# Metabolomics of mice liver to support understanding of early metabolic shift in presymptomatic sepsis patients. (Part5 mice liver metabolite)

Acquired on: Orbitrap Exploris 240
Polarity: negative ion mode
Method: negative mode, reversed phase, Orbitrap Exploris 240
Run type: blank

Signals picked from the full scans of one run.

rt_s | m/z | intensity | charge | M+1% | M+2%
529 | 755.180 | 6.0e4 | - | - | -
529 | 439.300 | 5.8e4 | - | - | -
529 | 655.166 | 5.2e4 | - | - | -
529 | 84.991 | 5.2e4 | - | - | -
529 | 563.189 | 3.9e4 | - | - | -
530 | 554.196 | 5.0e4 | - | - | -
530 | 141.936 | 4.9e4 | - | - | -
530 | 190.923 | 3.1e4 | - | - | -
530 | 393.250 | 9.8e4 | - | - | -
530 | 367.907 | 8.7e4 | - | - | -
530 | 380.922 | 4.1e4 | - | - | -
530 | 94.917 | 3.1e4 | - | - | -
530 | 130.984 | 2.6e4 | - | - | -
531 | 377.162 | 9.6e4 | - | - | -
532 | 323.169 | 3.6e4 | - | - | -
532 | 214.926 | 3.6e4 | - | - | -
532 | 233.890 | 3.2e4 | - | - | -
532 | 306.908 | 3.0e4 | - | - | -
532 | 417.849 | 2.9e4 | - | - | -
532 | 541.823 | 2.6e4 | - | - | -
532 | 530.792 | 3.1e4 | - | - | -
532 | 496.790 | 2.5e4 | - | - | -
533 | 462.878 | 6.6e4 | - | - | -
533 | 325.906 | 4.5e4 | - | - | -
533 | 486.786 | 3.9e4 | - | - | -
533 | 598.854 | 3.9e4 | - | - | -
533 | 188.888 | 3.8e4 | - | - | -
533 | 149.004 | 3.7e4 | - | - | -
533 | 121.923 | 3.7e4 | - | - | -
533 | 619.767 | 3.7e4 | - | - | -
533 | 223.951 | 3.2e4 | - | - | -
533 | 464.803 | 3.1e4 | - | - | -
534 | 221.843 | 3.8e4 | - | - | -
534 | 515.823 | 3.2e4 | - | - | -
534 | 654.806 | 2.9e4 | - | - | -
534 | 260.902 | 2.5e4 | - | - | -
534 | 538.826 | 2.3e4 | - | - | -
534 | 518.831 | 3.4e4 | - | - | -
534 | 302.874 | 3.3e4 | - | - | -
534 | 257.906 | 3.2e4 | - | - | -
535 | 489.825 | 4.1e4 | - | - | -
535 | 519.778 | 3.2e4 | - | - | -
535 | 766.695 | 3.0e4 | - | - | -
535 | 132.923 | 3.0e4 | - | - | -
535 | 464.163 | 3.0e4 | - | - | -
535 | 744.784 | 3.0e4 | - | - | -
535 | 324.846 | 2.6e4 | - | - | -
535 | 550.800 | 2.3e4 | - | - | -
536 | 600.007 | 9.3e4 | - | - | -
536 | 525.986 | 7.5e4 | - | - | -
536 | 503.066 | 5.3e4 | - | - | -
536 | 507.875 | 3.9e4 | - | - | -
536 | 224.909 | 3.4e4 | - | - | -
536 | 156.895 | 3.4e4 | - | - | -
536 | 602.765 | 2.5e4 | - | - | -
536 | 396.146 | 1.0e5 | - | - | -
536 | 511.962 | 6.6e4 | - | - | -
536 | 285.853 | 5.4e4 | - | - | -
536 | 171.947 | 5.2e4 | - | - | -
536 | 165.844 | 4.4e4 | - | - | -
536 | 259.872 | 4.3e4 | - | - | -
536 | 146.884 | 3.7e4 | - | - | -
536 | 271.874 | 3.5e4 | - | - | -
536 | 793.691 | 3.1e4 | - | - | -
536 | 669.749 | 2.8e4 | - | - | -
536 | 157.863 | 2.7e4 | - | - | -
536 | 218.952 | 2.7e4 | - | - | -
536 | 136.906 | 2.6e4 | - | - | -
537 | 457.099 | 9.4e4 | - | - | -
537 | 222.951 | 7.6e4 | - | - | -
537 | 102.934 | 7.6e4 | - | - | -
537 | 661.062 | 6.0e4 | - | - | -
537 | 283.856 | 5.7e4 | - | - | -
537 | 270.971 | 5.1e4 | - | - | -
537 | 515.131 | 4.8e4 | - | - | -
537 | 187.873 | 3.5e4 | - | - | -
537 | 522.776 | 2.5e4 | - | - | -
537 | 488.778 | 2.4e4 | - | - | -
538 | 593.074 | 6.0e4 | - | - | -
538 | 478.777 | 5.1e4 | - | - | -
538 | 289.895 | 4.2e4 | - | - | -
538 | 187.889 | 2.9e4 | - | - | -
538 | 343.893 | 2.8e4 | - | - | -
538 | 481.793 | 2.4e4 | - | - | -
538 | 525.087 | 8.0e4 | - | - | -
538 | 178.904 | 4.1e4 | - | - | -
538 | 488.117 | 3.6e4 | - | - | -
538 | 251.938 | 3.5e4 | - | - | -
538 | 308.863 | 3.4e4 | - | - | -
538 | 617.768 | 3.4e4 | - | - | -
538 | 214.880 | 3.3e4 | - | - | -
538 | 673.742 | 3.1e4 | - | - | -
538 | 394.817 | 2.9e4 | - | - | -
538 | 468.816 | 2.7e4 | - | - | -
538 | 657.717 | 2.6e4 | - | - | -
539 | 187.098 | 3.2e4 | - | - | -
539 | 251.915 | 2.8e4 | - | - | -
540 | 175.910 | 4.5e4 | - | - | -
540 | 172.894 | 4.4e4 | - | - | -
540 | 274.960 | 4.0e4 | - | - | -
540 | 238.858 | 3.8e4 | - | - | -
540 | 182.902 | 3.5e4 | - | - | -
540 | 556.720 | 3.1e4 | - | - | -
541 | 293.179 | 5.5e4 | - | - | -
541 | 738.767 | 4.2e4 | - | - | -
541 | 89.941 | 3.7e4 | - | - | -
541 | 184.890 | 3.2e4 | - | - | -
541 | 538.826 | 3.1e4 | - | - | -
541 | 203.074 | 3.0e4 | - | - | -
541 | 261.900 | 2.8e4 | - | - | -
542 | 174.926 | 5.5e4 | - | - | -
542 | 235.827 | 4.3e4 | - | - | -
542 | 86.947 | 4.1e4 | - | - | -
542 | 284.878 | 3.9e4 | - | - | -
542 | 231.871 | 3.8e4 | - | - | -
542 | 124.891 | 3.5e4 | - | - | -
542 | 147.935 | 3.3e4 | - | - | -
542 | 426.828 | 3.2e4 | - | - | -
542 | 126.874 | 4.9e4 | - | - | -
542 | 216.870 | 3.6e4 | - | - | -
542 | 114.949 | 3.4e4 | - | - | -
542 | 333.865 | 3.0e4 | - | - | -
543 | 400.069 | 7.6e4 | - | - | -
543 | 102.933 | 7.5e4 | - | - | -
543 | 421.188 | 6.5e4 | - | - | -
543 | 431.107 | 6.1e4 | - | - | -
543 | 489.175 | 4.2e4 | - | - | -
543 | 117.000 | 3.8e4 | - | - | -
543 | 204.897 | 3.3e4 | - | - | -
543 | 276.896 | 2.8e4 | - | - | -
543 | 248.922 | 2.6e4 | - | - | -
544 | 492.167 | 5.3e4 | - | - | -
544 | 186.934 | 3.8e4 | - | - | -
544 | 417.849 | 3.2e4 | - | - | -
544 | 320.834 | 2.7e4 | - | - | -
544 | 225.890 | 2.6e4 | - | - | -
544 | 593.099 | 6.0e4 | - | - | -
544 | 417.208 | 6.0e4 | - | - | -
544 | 164.836 | 5.9e4 | - | - | -
544 | 508.134 | 4.9e4 | - | - | -
544 | 496.790 | 4.6e4 | - | - | -
544 | 384.874 | 4.3e4 | - | - | -
544 | 518.163 | 3.2e4 | - | - | -
544 | 522.777 | 2.6e4 | - | - | -
545 | 383.221 | 8.1e4 | - | - | -
545 | 102.934 | 8.0e4 | - | - | -
545 | 550.125 | 7.4e4 | - | - | -
545 | 455.188 | 5.9e4 | - | - | -
545 | 738.022 | 5.8e4 | - | - | -
545 | 434.137 | 5.2e4 | - | - | -
545 | 480.140 | 5.0e4 | - | - | -
545 | 393.894 | 5.0e4 | - | - | -
545 | 402.867 | 4.9e4 | - | - | -
545 | 598.854 | 4.8e4 | - | - | -
545 | 444.166 | 4.8e4 | - | - | -
545 | 505.244 | 4.6e4 | - | - | -
545 | 582.136 | 4.0e4 | - | - | -
545 | 508.085 | 3.8e4 | - | - | -
545 | 414.851 | 3.4e4 | - | - | -
545 | 221.843 | 3.1e4 | - | - | -
546 | 490.169 | 4.7e4 | - | - | -
546 | 171.947 | 3.8e4 | - | - | -
546 | 302.874 | 3.6e4 | - | - | -
546 | 452.923 | 4.4e4 | - | - | -
546 | 136.984 | 3.8e4 | - | - | -
547 | 327.905 | 3.1e4 | - | - | -
548 | 522.192 | 5.1e4 | - | - | -
548 | 218.868 | 3.4e4 | - | - | -
548 | 251.938 | 3.1e4 | - | - | -
548 | 550.800 | 2.9e4 | - | - | -
548 | 532.220 | 8.8e4 | - | - | -
548 | 542.249 | 8.4e4 | - | - | -
548 | 294.954 | 4.8e4 | - | - | -
548 | 119.033 | 3.4e4 | - | - | -
548 | 407.879 | 3.4e4 | - | - | -
548 | 256.921 | 2.9e4 | - | - | -
548 | 157.863 | 2.5e4 | - | - | -
549 | 462.878 | 8.3e4 | - | - | -
549 | 204.018 | 4.5e4 | - | - | -
549 | 262.858 | 3.9e4 | - | - | -
549 | 160.893 | 3.7e4 | - | - | -
549 | 325.907 | 3.6e4 | - | - | -
549 | 669.749 | 3.5e4 | - | - | -
549 | 365.885 | 3.5e4 | - | - | -
549 | 744.784 | 3.2e4 | - | - | -
549 | 510.132 | 3.0e4 | - | - | -
549 | 454.135 | 2.7e4 | - | - | -
550 | 390.873 | 3.9e4 | - | - | -
550 | 544.818 | 3.9e4 | - | - | -
550 | 182.902 | 3.6e4 | - | - | -
550 | 426.104 | 3.4e4 | - | - | -
550 | 525.771 | 3.1e4 | - | - | -
550 | 398.887 | 3.1e4 | - | - | -
550 | 187.873 | 2.9e4 | - | - | -
550 | 261.881 | 2.7e4 | - | - | -
550 | 234.932 | 2.6e4 | - | - | -
550 | 567.157 | 7.0e4 | - | - | -
550 | 184.856 | 6.1e4 | - | - | -
550 | 171.886 | 4.0e4 | - | - | -
550 | 271.874 | 3.7e4 | - | - | -
